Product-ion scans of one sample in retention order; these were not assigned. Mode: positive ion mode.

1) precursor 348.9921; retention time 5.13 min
msms = [(266.2491, 0.08), (271.0881, 0.08), (272.9827, 0.56), (273.9840, 0.08), (274.9800, 0.28), (303.1105, 0.42), (304.1136, 0.09), (346.2495, 0.28), (347.1357, 1.00), (347.1674, 0.08), (347.2031, 0.10), (347.2307, 0.14), (347.2506, 0.09), (348.9898, 0.45)]

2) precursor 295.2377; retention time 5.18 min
msms = [(231.0827, 0.02), (236.2375, 0.01), (250.0449, 0.02), (254.2442, 0.02), (256.2636, 0.20), (257.0972, 0.02), (270.9903, 0.02), (277.1254, 0.01), (277.2280, 0.04), (279.2326, 0.02), (282.0527, 0.03), (291.1131, 0.02), (293.2209, 0.17), (295.2354, 1.00)]

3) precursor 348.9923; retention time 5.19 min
msms = [(262.9672, 0.08), (263.1500, 0.11), (272.9828, 0.19), (274.9787, 0.13), (286.0967, 0.09), (290.1877, 0.08), (314.0908, 0.07), (328.2463, 0.22), (346.1160, 0.11), (346.2495, 1.00), (347.1381, 0.09), (347.2053, 0.12), (347.2527, 0.25), (348.9904, 0.13)]

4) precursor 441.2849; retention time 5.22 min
msms = [(320.2939, 0.01), (323.2192, 0.14), (324.2220, 0.03), (325.1794, 0.01), (379.2446, 0.01), (439.2656, 0.01), (441.2819, 1.00)]

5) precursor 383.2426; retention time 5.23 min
msms = [(243.1334, 0.01), (251.2006, 0.02), (265.1774, 0.14), (284.2012, 0.03), (310.1800, 0.02), (321.2140, 0.06), (345.2907, 0.03), (363.3012, 0.04), (364.3018, 0.02), (370.1901, 0.01), (380.2935, 0.02), (381.2222, 0.01), (381.3105, 0.04), (383.2399, 1.00)]

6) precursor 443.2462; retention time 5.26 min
msms = [(244.1043, 0.07), (261.1828, 0.02), (263.1981, 0.02), (323.2193, 0.05), (324.2229, 0.01), (325.1805, 0.28), (326.1840, 0.05), (379.2450, 0.28), (380.2483, 0.05), (428.2194, 0.03), (441.2818, 0.34), (443.2433, 1.00)]

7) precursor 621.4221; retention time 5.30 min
msms = [(393.9699, 0.01), (415.9720, 0.01), (455.9869, 0.01), (475.9934, 0.01), (477.9887, 0.03), (540.0055, 0.14), (541.0084, 0.02), (558.0161, 0.03), (621.4179, 1.00)]

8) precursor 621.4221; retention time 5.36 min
msms = [(477.9891, 0.01), (540.0059, 0.02), (621.4180, 1.00)]

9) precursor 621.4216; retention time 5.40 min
msms = [(477.9886, 0.01), (540.0057, 0.02), (621.4178, 1.00)]

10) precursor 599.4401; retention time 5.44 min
msms = [(233.1752, 0.14), (291.2161, 0.25), (294.2406, 0.18), (309.2144, 0.12), (309.2511, 1.00), (310.2359, 0.46), (310.2537, 0.24), (325.2453, 0.14), (328.1666, 0.20), (345.2242, 0.14), (397.2556, 0.30), (399.2844, 0.11), (414.2097, 0.19), (597.8596, 0.11)]

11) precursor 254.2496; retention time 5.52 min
msms = [(252.0577, 0.04), (252.2334, 0.12), (254.2476, 1.00)]

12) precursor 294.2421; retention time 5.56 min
msms = [(249.0209, 0.01), (268.9124, 0.02), (270.9825, 0.02), (275.0041, 0.35), (276.0081, 0.07), (277.0012, 0.15), (277.2163, 0.03), (278.9987, 0.02), (292.2252, 0.05), (294.2406, 1.00)]

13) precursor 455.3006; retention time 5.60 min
msms = [(244.1041, 0.01), (337.2347, 0.12), (338.2383, 0.03), (453.2806, 0.01), (455.2977, 1.00)]

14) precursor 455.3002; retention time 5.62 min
msms = [(337.2346, 0.12), (338.2378, 0.02), (455.2976, 1.00)]

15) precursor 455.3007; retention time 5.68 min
msms = [(335.2187, 0.01), (337.2350, 0.10), (338.2378, 0.02), (339.1962, 0.05), (340.1991, 0.01), (341.1759, 0.01), (341.2296, 0.01), (393.2608, 0.04), (394.2646, 0.01), (453.2817, 0.03), (455.2977, 1.00)]

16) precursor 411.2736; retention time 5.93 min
msms = [(293.2086, 0.12), (294.2116, 0.01), (411.2710, 1.00)]

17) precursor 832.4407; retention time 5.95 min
msms = [(411.2708, 0.01), (830.4396, 0.05), (832.4362, 1.00)]

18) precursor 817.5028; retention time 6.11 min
msms = [(367.2438, 0.02), (373.2851, 0.01), (375.2627, 0.01), (391.2578, 0.01), (396.2671, 0.01), (411.2713, 0.11), (412.2751, 0.03), (573.4609, 0.01), (605.3909, 0.01), (812.4664, 0.01), (814.4908, 0.01), (814.5652, 0.01), (815.3842, 0.01), (817.4985, 1.00)]

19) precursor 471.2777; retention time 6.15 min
msms = [(351.2499, 0.03), (353.2119, 0.22), (354.2150, 0.04), (407.2764, 0.19), (408.2803, 0.06), (411.2710, 0.04), (456.2510, 0.02), (469.3131, 0.38), (471.2747, 1.00)]

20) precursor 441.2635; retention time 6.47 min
msms = [(229.2275, 0.30), (283.2629, 0.12), (289.0081, 0.16), (383.3077, 0.30), (420.3216, 0.08), (421.3631, 0.16), (426.2226, 0.09), (437.2482, 0.10), (437.2929, 0.34), (438.2975, 0.41), (438.3369, 0.08), (439.2644, 0.20), (439.3009, 0.28), (441.2610, 1.00)]

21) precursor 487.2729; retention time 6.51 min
msms = [(369.2066, 0.22), (370.2103, 0.05), (425.2870, 0.09), (426.2902, 0.03), (483.3286, 0.02), (484.3327, 0.01), (487.2698, 1.00)]

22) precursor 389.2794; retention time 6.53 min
msms = [(369.2897, 0.63), (370.2930, 0.17), (371.2961, 0.03), (387.3004, 0.09), (389.2772, 1.00)]

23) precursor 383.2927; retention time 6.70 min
msms = [(324.3256, 1.00), (325.3295, 0.16), (381.2612, 0.14)]

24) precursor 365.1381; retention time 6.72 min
msms = [(243.0983, 0.02), (329.2949, 0.06), (340.2451, 0.02), (345.2883, 0.03), (347.3054, 0.39), (348.3095, 0.07), (349.3112, 0.02), (362.2769, 0.03), (363.1897, 0.02), (363.2140, 0.02), (363.2992, 0.04), (365.1354, 1.00)]

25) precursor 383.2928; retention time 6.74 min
msms = [(324.3259, 1.00), (325.3282, 0.18), (362.3240, 0.05), (381.2621, 0.12)]

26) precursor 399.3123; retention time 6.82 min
msms = [(231.2107, 0.60), (232.2148, 0.09), (249.2212, 1.00), (250.2244, 0.15), (281.2469, 0.16), (296.2948, 0.27), (297.2980, 0.05), (383.3052, 0.44), (384.3083, 0.09)]

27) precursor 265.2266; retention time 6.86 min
msms = [(218.0889, 0.05), (221.0113, 0.05), (228.0371, 0.08), (235.0100, 0.11), (236.0100, 0.07), (237.0081, 0.09), (238.0061, 0.05), (244.9990, 0.08), (245.0276, 0.04), (248.1360, 0.04), (263.0046, 1.00), (263.1495, 0.08), (263.2953, 0.04), (265.2261, 0.11)]

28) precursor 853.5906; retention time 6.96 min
msms = [(439.3026, 0.08), (440.3064, 0.02), (853.5854, 1.00)]

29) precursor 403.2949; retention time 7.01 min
msms = [(283.2622, 0.02), (311.2943, 0.50), (312.2978, 0.15), (383.3051, 0.04), (400.3776, 0.06), (401.3804, 0.02), (403.2926, 1.00)]

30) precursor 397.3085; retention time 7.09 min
msms = [(249.2220, 0.06), (264.2681, 0.06), (292.2644, 0.06), (296.2958, 0.65), (311.2943, 1.00), (350.2696, 0.13), (377.3170, 0.09), (381.2862, 0.11), (383.3066, 0.07), (394.3247, 0.08), (394.3507, 0.08), (395.2515, 0.09), (395.2766, 0.86), (395.3313, 0.07)]

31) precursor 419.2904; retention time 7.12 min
msms = [(231.2112, 0.01), (249.2217, 0.02), (250.2236, 0.01), (415.3019, 0.05), (416.3059, 0.13), (417.2674, 0.01), (417.3074, 0.03), (417.7645, 0.01), (419.2876, 1.00)]

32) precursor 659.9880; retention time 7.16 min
msms = [(227.2003, 0.85), (294.9400, 0.63), (301.1409, 0.57), (307.2253, 0.70), (338.9537, 0.62), (377.0907, 0.73), (419.2870, 1.00), (468.7914, 0.48), (523.2522, 0.64), (655.5188, 0.79), (655.9875, 0.77), (656.5201, 0.53), (656.9883, 0.46), (657.9879, 0.66)]

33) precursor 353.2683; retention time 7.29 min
msms = [(243.2434, 0.02), (258.8674, 0.01), (262.8723, 0.01), (264.1263, 0.02), (290.2444, 0.01), (291.2501, 0.01), (314.2194, 0.02), (324.1305, 0.01), (334.2900, 0.01), (336.3232, 0.01), (338.3432, 0.03), (350.3061, 0.01), (351.2503, 0.03), (353.2660, 1.00)]

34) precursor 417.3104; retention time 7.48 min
msms = [(333.1870, 0.01), (413.3233, 0.01), (414.2470, 0.01), (414.2733, 0.01), (414.3310, 0.01), (415.3015, 0.02), (415.3276, 0.01), (417.3081, 1.00)]

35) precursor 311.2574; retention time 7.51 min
msms = [(226.0772, 0.02), (228.2331, 0.02), (230.8702, 0.01), (253.1019, 0.02), (258.8630, 0.02), (266.1542, 0.02), (270.9698, 0.02), (273.8013, 0.01), (281.0500, 0.02), (296.2952, 0.01), (308.2562, 0.02), (309.2030, 0.03), (309.2411, 0.02), (311.2554, 1.00)]

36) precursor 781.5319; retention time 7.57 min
msms = [(297.2397, 0.01), (311.1251, 0.03), (413.2658, 0.01), (523.2471, 0.01), (649.4495, 0.04), (697.3367, 0.01), (777.4750, 0.01), (779.3816, 0.17), (779.5129, 0.02), (781.5273, 1.00)]

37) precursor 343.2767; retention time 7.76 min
msms = [(240.2317, 0.02), (340.3932, 0.08), (341.2657, 0.23), (341.3965, 0.04), (343.2740, 1.00)]

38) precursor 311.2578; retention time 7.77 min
msms = [(271.2740, 0.49), (272.2775, 0.08), (292.2634, 0.03), (309.2151, 0.05), (311.2557, 1.00)]

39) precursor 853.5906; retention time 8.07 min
msms = [(577.3322, 0.01), (848.6295, 0.01), (849.6349, 0.01), (853.5856, 1.00)]

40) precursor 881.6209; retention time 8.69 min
msms = [(881.6160, 1.00)]

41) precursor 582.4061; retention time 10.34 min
msms = [(242.9255, 0.01), (582.4025, 1.00)]

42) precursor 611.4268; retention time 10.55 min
msms = [(610.4141, 0.01), (611.4231, 1.00), (611.9250, 0.72)]

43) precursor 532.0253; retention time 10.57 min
msms = [(265.9627, 0.08), (292.0945, 0.05), (527.4282, 0.27), (528.4312, 1.00), (529.4069, 0.20), (529.4333, 0.27), (530.4139, 0.07), (530.4337, 0.07)]

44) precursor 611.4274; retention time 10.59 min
msms = [(265.9613, 0.01), (268.9618, 0.01), (270.9781, 0.02), (371.2270, 0.01), (611.4233, 1.00)]

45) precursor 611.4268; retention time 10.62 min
msms = [(265.9629, 0.01), (268.9624, 0.01), (270.9773, 0.03), (611.4230, 1.00)]

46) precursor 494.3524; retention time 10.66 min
msms = [(226.9512, 0.07), (282.3158, 0.06), (294.9397, 0.07), (298.3098, 0.10), (385.1774, 0.15), (490.4184, 0.06), (490.4566, 0.29), (491.2775, 0.07), (491.3227, 0.08), (491.3719, 0.09), (491.4189, 1.00), (491.4591, 0.09), (492.4218, 0.45), (494.3506, 0.42)]

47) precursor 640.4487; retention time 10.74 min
msms = [(265.9626, 0.01), (640.4440, 1.00)]

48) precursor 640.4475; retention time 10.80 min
msms = [(265.9628, 0.01), (636.1115, 0.01), (640.4448, 1.00)]

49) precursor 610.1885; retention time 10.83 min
msms = [(266.9987, 0.08), (281.0509, 0.13), (285.0098, 0.08), (299.0619, 0.11), (355.0699, 1.00), (356.0705, 0.35), (357.0681, 0.15), (400.9845, 0.05), (415.0365, 0.08)]

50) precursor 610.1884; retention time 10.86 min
msms = [(265.9623, 0.08), (266.9995, 0.08), (281.0511, 0.11), (285.0100, 0.08), (299.0616, 0.11), (355.0702, 1.00), (356.0706, 0.34), (357.0681, 0.15), (400.9851, 0.05), (415.0366, 0.09)]

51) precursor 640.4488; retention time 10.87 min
msms = [(265.9627, 0.03), (304.9738, 0.01), (640.4447, 1.00)]

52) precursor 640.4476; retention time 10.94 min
msms = [(226.9517, 0.01), (232.8982, 0.01), (236.9858, 0.01), (265.9623, 0.11), (266.9644, 0.01), (270.9801, 0.01), (300.9902, 0.01), (304.9733, 0.04), (309.9877, 0.01), (333.9501, 0.01), (401.9377, 0.01), (640.4445, 1.00)]

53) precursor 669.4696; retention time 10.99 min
msms = [(226.9515, 0.04), (256.9628, 0.02), (265.9624, 0.35), (270.9778, 0.03), (294.9398, 0.05), (333.9492, 0.03), (362.9255, 0.04), (401.9380, 0.03), (665.4329, 0.03), (665.5331, 0.03), (666.4388, 0.02), (666.5363, 0.02), (669.4651, 1.00)]

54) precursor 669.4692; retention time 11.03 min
msms = [(226.9520, 0.01), (265.9626, 0.05), (270.9772, 0.01), (294.9394, 0.01), (362.9256, 0.01), (401.9378, 0.01), (665.4368, 0.01), (665.5344, 0.01), (669.4655, 1.00)]

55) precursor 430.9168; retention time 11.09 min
msms = [(226.9521, 0.28), (294.9388, 0.13), (311.2944, 0.05), (427.3008, 0.05), (427.3393, 0.16), (428.3429, 0.09), (429.3181, 1.00)]

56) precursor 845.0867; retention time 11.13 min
msms = [(226.9523, 0.01), (242.9256, 0.02), (294.9391, 0.01), (362.9263, 0.04), (378.8992, 0.01), (430.9134, 0.04), (432.9179, 0.01), (446.8887, 0.01), (498.9015, 0.01), (566.8890, 0.01), (634.8763, 0.01), (702.8646, 0.01), (770.8505, 0.01), (845.0826, 1.00)]

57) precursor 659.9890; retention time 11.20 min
msms = [(242.9244, 0.34), (265.9610, 0.29), (270.9768, 0.38), (317.9025, 0.53), (320.8629, 1.00), (321.8629, 0.28), (362.9271, 0.79), (385.1776, 0.95), (388.8500, 0.90), (420.8842, 0.32), (430.9134, 0.83), (453.1657, 0.49), (456.8380, 0.25), (657.5256, 0.38)]

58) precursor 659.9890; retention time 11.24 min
msms = [(226.9519, 0.22), (252.8756, 0.24), (265.9626, 0.30), (294.9384, 0.21), (317.9021, 0.54), (320.8640, 1.00), (362.9264, 0.29), (385.1778, 0.21), (385.8911, 0.22), (388.8512, 0.56), (420.8824, 0.19), (430.9131, 0.22), (453.1657, 0.19), (456.8384, 0.33)]

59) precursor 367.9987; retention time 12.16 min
msms = [(232.8864, 0.57), (246.8614, 0.61), (250.8974, 0.87), (251.0361, 0.74), (266.0254, 0.54), (269.0472, 0.55), (269.8670, 1.00), (279.0702, 0.56), (287.0148, 0.86), (290.9253, 0.72), (293.9230, 0.69), (305.0228, 0.72), (309.1516, 0.71), (365.1061, 0.69)]

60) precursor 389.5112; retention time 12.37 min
msms = [(246.8638, 0.75), (260.8788, 0.67), (268.0374, 0.65), (286.0490, 1.00), (287.0564, 0.68), (287.8976, 0.46), (304.8184, 0.48), (304.8646, 0.87), (306.8182, 0.62), (311.1662, 1.00), (316.9812, 0.49), (329.1766, 0.55), (340.8412, 0.46), (343.0840, 0.45)]

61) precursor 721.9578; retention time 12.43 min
msms = [(515.8323, 0.05), (598.0118, 0.07), (602.0226, 0.08), (622.0285, 1.00), (623.0322, 0.11), (644.0112, 0.13), (677.9644, 0.14), (695.9727, 0.09), (701.9615, 0.86), (702.9624, 0.11), (703.9587, 0.21), (711.9567, 0.16), (713.9574, 0.08), (721.9520, 0.28)]

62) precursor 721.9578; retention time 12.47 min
msms = [(259.0053, 0.05), (540.0074, 0.04), (585.7001, 0.05), (602.0233, 0.05), (622.0288, 1.00), (623.0287, 0.12), (644.0129, 0.07), (677.9631, 0.17), (678.9625, 0.05), (701.9602, 0.76), (702.9631, 0.10), (703.9557, 0.23), (711.9543, 0.13), (721.9529, 0.20)]

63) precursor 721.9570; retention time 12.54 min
msms = [(598.0068, 0.04), (602.0233, 0.09), (611.9370, 0.05), (622.0293, 1.00), (623.0304, 0.13), (644.0111, 0.05), (667.6433, 0.06), (677.9640, 0.16), (695.9755, 0.08), (701.9614, 0.92), (702.9661, 0.11), (703.9576, 0.18), (711.9571, 0.14), (721.9559, 0.16)]

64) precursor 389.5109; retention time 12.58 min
msms = [(246.8627, 0.88), (264.8716, 0.47), (269.0462, 1.00), (286.0493, 0.87), (286.8545, 0.60), (293.9227, 0.55), (293.9387, 0.41), (309.1525, 0.43), (311.1661, 0.53), (316.9829, 0.43), (322.8735, 0.45), (329.1745, 0.40), (331.9540, 0.45), (373.9635, 0.62)]

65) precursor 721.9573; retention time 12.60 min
msms = [(289.9496, 0.04), (318.7933, 0.05), (556.8298, 0.04), (602.0223, 0.12), (622.0280, 1.00), (623.0320, 0.17), (644.0119, 0.11), (677.9624, 0.18), (695.9735, 0.09), (701.9613, 0.99), (702.9678, 0.10), (703.9599, 0.13), (711.9584, 0.23), (721.9539, 0.24)]

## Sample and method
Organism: Streptomyces sp. S29
Instrument: Bruker maXis II
Study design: Streptomyces sp. S29 from the Atacama Desert was grown alone and in co-culture with Aspergillus niger or Botrytis cinerea. Siderophore (desferrioxamine) rich sec-butanol fractions were compared to see how co-culture changes the metabolites.
Preparation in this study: Sec-butanol extracts of ISP2 cultures, desferrioxamine-rich fractions, LC-MS on a Bruker maXis II.
Sample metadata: medium: ISP2; treatment: monoculture (no partner)
Study: Lupine rhizosphere culture collection - Streptomyces sp. S29 coculture dataset
Tags: Streptomyces, Actinobacteria, Coculture, siderophores
